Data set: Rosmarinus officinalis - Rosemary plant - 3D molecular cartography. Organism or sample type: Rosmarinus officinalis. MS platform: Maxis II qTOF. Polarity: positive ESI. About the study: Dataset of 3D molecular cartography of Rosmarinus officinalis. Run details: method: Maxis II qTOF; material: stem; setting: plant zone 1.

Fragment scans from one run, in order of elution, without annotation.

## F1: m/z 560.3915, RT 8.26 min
236.1302		6.5
272.1508		11.1
276.1335		12.8
388.2436		5.2
448.2644		17.4
499.2870		10.4
560.3920		100.0

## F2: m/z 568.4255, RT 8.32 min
133.1023		24.8
135.0819		13.7
145.1052		23.2
159.1184		25.0
171.1138		14.1
197.1342		21.1
221.1414		13.7
225.1653		13.7
234.1364		19.0
237.1598		34.8
291.8134		13.7
375.2628		15.1
476.3669		29.5
568.4285		100.0

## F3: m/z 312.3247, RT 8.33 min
71.0865		100.0
276.6423		25.6

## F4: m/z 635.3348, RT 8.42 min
223.0708		1.4
225.1272		1.2
283.1653		1.3
291.1285		1.5
306.1545		3.8
306.2239		1.1
307.1660		38.8
323.1677		1.1
351.1551		9.7
351.2194		1.3
369.1696		1.0
591.3435		5.3
633.8083		1.0
635.3408		100.0

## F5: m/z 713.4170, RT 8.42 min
101.0730		100.0
386.2065		5.4
465.2839		7.5

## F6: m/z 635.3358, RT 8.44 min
253.1551		1.5
291.1385		1.8
305.1495		2.3
306.1563		6.7
307.1644		46.3
325.1718		2.2
351.1560		17.7
351.2003		1.6
561.3534		1.9
573.3475		1.5
591.3315		4.1
591.4724		1.8
608.3387		1.8
635.3350		100.0

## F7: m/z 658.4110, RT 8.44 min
169.0996		9.1
217.1249		10.7
225.1216		11.0
258.1199		7.9
259.0966		11.6
267.1695		8.5
273.1833		13.4
283.1665		19.0
284.1737		23.0
285.1855		75.7
299.1644		8.2
301.1833		22.4
567.3662		9.9
658.4037		100.0

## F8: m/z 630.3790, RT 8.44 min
169.0660		10.7
195.1133		9.0
225.1281		13.5
227.1089		11.2
243.1338		17.5
268.1432		18.8
269.1423		9.0
273.1862		19.0
283.1683		18.0
284.1863		17.6
285.1865		100.0
329.1722		11.2
329.1791		16.3
341.1920		13.3

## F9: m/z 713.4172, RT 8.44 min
101.0691		100.0
233.2253		11.3
245.2252		4.4
262.8105		6.4
442.3067		7.2
615.5136		7.9
669.4800		15.1
696.5472		8.7

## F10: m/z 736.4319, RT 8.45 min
124.0926		100.0
125.9357		9.6
320.2613		47.4

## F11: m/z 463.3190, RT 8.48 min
169.0865		28.4
189.0163		22.6
189.1257		7.0
283.1747		23.4
283.1981		13.2
327.1938		100.0
327.9340		7.4
329.1952		13.2

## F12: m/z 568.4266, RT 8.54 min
120.0907		16.6
173.1247		15.9
175.1500		16.2
179.0841		18.5
186.1329		20.2
209.1264		14.2
217.0923		13.2
224.1493		23.8
265.1841		13.9
297.2278		23.2
323.2347		20.5
351.2668		13.6
476.3786		36.1
568.4296		100.0

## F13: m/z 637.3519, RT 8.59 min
279.0520		1.2
297.1632		1.0
307.1631		43.9
308.1644		1.5
325.1758		1.9
352.1995		1.6
353.1730		31.5
356.3717		1.4
629.3063		1.2
633.7827		0.9
634.6888		0.6
637.3511		100.0

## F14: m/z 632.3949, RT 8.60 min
153.0652		15.7
161.0646		17.1
191.1049		14.0
213.0868		13.6
224.8736		24.1
243.1390		25.9
269.1880		17.5
270.1642		18.9
280.1889		16.1
283.1717		15.4
284.1695		29.7
285.1873		100.0
331.1917		30.1
343.1883		26.2

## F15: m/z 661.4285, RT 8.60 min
283.1784		19.8
284.1795		18.1
285.3302		4.4
352.2443		20.9
466.3218		7.7
569.3560		25.8
661.4281		100.0

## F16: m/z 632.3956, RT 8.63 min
215.1101		9.2
217.1202		8.4
228.1102		16.1
273.1796		9.4
283.1697		13.7
284.1751		77.9
285.1863		100.0
331.1903		37.9
343.1906		54.4
369.2063		7.9
569.3578		50.8
615.3654		86.6
616.3673		8.4
632.3877		27.2

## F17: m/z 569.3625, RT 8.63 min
171.0830		6.7
199.1549		6.8
216.1125		6.8
226.1016		10.1
227.1328		7.4
228.1177		17.8
229.1206		8.1
243.1366		14.7
269.1469		11.6
283.1672		100.0
284.1744		36.5
285.1826		91.8
287.2050		8.4
569.3580		27.3

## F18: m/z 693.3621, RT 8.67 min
107.0520		18.3
149.0530		21.0
163.1118		19.8
219.0975		13.6
267.1268		14.0
415.1763		100.0
471.2405		35.4
472.2466		14.0
500.3534		19.1
527.2943		10.5
563.2096		17.5
581.2563		9.3
619.2913		8.6
691.7011		11.3

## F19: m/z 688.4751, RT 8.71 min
516.3385		23.4
688.4655		100.0

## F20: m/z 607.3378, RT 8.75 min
151.1109		5.6
262.1015		2.4
305.1594		3.8
323.1620		19.8
440.6643		2.2
511.5997		5.8
557.3512		1.8
589.3217		4.0
607.3403		100.0

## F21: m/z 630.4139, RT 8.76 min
178.0745		7.7
181.0982		9.2
205.0953		13.9
223.1087		10.8
253.1167		8.1
265.1582		12.2
268.1480		7.1
283.1673		100.0
409.4143		6.1
447.2531		6.7
567.3488		80.0
568.3496		7.5
612.3974		17.3
630.4155		16.7

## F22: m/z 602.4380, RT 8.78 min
299.3083		3.4
300.3479		3.2
343.1618		9.6
421.2483		10.9
490.3126		26.4
567.3453		7.3
602.4423		100.0

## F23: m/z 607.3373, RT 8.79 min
291.1279		27.6
323.1551		100.0
535.6629		30.1
547.2784		28.5
589.3073		58.5
589.3797		29.3
597.5546		21.1
600.1086		12.2

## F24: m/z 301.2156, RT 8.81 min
131.0460		18.1
145.0633		10.9
157.0578		13.2
198.1067		10.2
205.1216		88.8
215.1138		15.0
217.1275		9.9
219.1377		100.0
228.0832		18.8
231.1340		48.3
245.1532		11.2
258.7586		11.7
284.1388		12.7
301.2171		54.2

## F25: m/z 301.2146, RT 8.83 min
163.0764		39.0
205.1182		58.5
205.8307		5.5
210.0331		21.9
215.1052		21.9
217.1129		36.0
219.1411		87.2
231.1426		100.0
255.1451		36.6
259.1875		32.9
284.2026		21.9
301.2176		55.5

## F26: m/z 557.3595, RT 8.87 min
353.1757		100.0
353.2256		21.5
353.2854		4.0
362.8856		7.9
371.1865		30.8

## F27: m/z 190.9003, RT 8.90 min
97.0793		56.3
104.1289		30.0
108.9009		55.0
123.0609		82.5
134.0834		21.3
190.8995		100.0

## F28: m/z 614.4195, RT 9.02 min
173.0909		36.6
203.1244		41.6
240.1214		18.6
241.1544		19.9
243.1417		47.2
285.1846		100.0
285.9480		5.0
288.2520		30.4
569.3636		70.2
570.3661		19.3

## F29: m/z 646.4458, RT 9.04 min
228.1204		14.6
239.1365		4.1
281.2342		12.3
283.1659		24.8
283.2180		8.2
284.1711		14.3
299.1915		8.2
329.2145		34.8
487.2863		10.7
546.3720		5.3
583.3947		10.9
590.0750		5.1
601.3853		6.1
646.4402		100.0

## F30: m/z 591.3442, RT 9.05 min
118.1575		11.0
307.1674		100.0
325.1712		10.4
326.1004		2.2
328.6722		7.2
591.3460		42.3

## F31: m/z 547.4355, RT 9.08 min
145.0276		12.6
177.0589		100.0
178.0641		10.2
178.2021		2.7

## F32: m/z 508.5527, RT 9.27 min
256.2700		100.0
281.9745		68.5
505.3636		31.5

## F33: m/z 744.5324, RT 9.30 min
290.1368		7.4
293.0154		6.5
305.1613		3.7
403.2531		6.2
459.2451		8.2
685.5212		13.4
744.5226		100.0

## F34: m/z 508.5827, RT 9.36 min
225.1534		100.0
412.2834		80.4
463.5090		58.8

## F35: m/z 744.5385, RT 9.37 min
234.1458		8.6
447.2830		27.6
460.2580		23.8
632.4137		35.7
676.6017		15.7
684.5157		16.2
744.5365		100.0

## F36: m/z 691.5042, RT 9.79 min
479.2866		23.4
628.1062		18.1
691.4974		100.0

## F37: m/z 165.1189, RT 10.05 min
107.0625		53.0
124.0909		59.0
148.0838		100.0

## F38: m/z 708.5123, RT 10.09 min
251.0471		10.2
327.0769		19.8
328.0965		7.1
383.1441		22.1
439.2047		56.6
495.2699		53.6
551.3311		60.3
551.3721		10.2
569.3514		5.0
607.3879		77.2
608.3976		17.1
663.4491		100.0
664.4564		21.1
708.5062		96.8

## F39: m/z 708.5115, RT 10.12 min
327.0770		32.2
383.1399		9.1
439.2036		26.7
495.1418		2.2
495.2628		44.3
496.2580		2.6
551.3263		37.9
551.3995		2.8
607.3928		31.0
654.5530		2.6
663.3456		2.3
663.4512		100.0
664.4439		20.5
708.5116		55.7

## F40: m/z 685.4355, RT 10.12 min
318.2749		1.2
432.1299		1.7
565.9396		2.1
600.6781		1.3
655.3976		1.3
672.5218		0.8
673.1457		0.7
674.2344		0.8
680.8943		2.2
681.3820		2.4
683.3970		2.0
685.4265		100.0

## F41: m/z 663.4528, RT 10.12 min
251.0460		5.5
308.1252		4.9
327.0731		37.9
383.1396		39.5
439.1980		68.2
443.8539		5.3
495.2642		100.0
496.2616		4.9
508.8378		4.5
551.3370		54.5
552.3306		11.6
607.3968		56.0
608.3790		10.6
663.4440		83.1

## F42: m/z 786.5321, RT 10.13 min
124.0879		100.0
383.1444		27.0
383.2806		6.0
495.2701		18.7
607.3964		42.8
663.4481		11.1
664.4521		19.4
778.4784		5.6

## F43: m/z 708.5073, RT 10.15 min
327.0750		41.0
383.1386		35.2
439.1765		14.8
439.2046		28.6
495.2632		80.0
551.3220		100.0
552.3387		8.1
607.3779		38.8
608.3746		9.8
663.4441		96.0
664.4193		13.3
664.4769		11.9
669.0546		8.8
708.5011		81.2

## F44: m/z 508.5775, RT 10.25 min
123.9137		12.0
508.5809		100.0

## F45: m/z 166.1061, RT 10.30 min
84.0431		11.1
102.9530		8.3
103.9579		10.0
107.0575		8.9
108.0616		12.1
120.9652		9.6
124.0853		100.0
124.9084		5.5

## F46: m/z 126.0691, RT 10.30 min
76.3943		22.3
99.0967		17.1
126.0666		100.0

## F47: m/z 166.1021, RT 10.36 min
86.9684		13.4
107.0606		12.5
124.0860		100.0
147.9343		8.5
159.0703		9.4
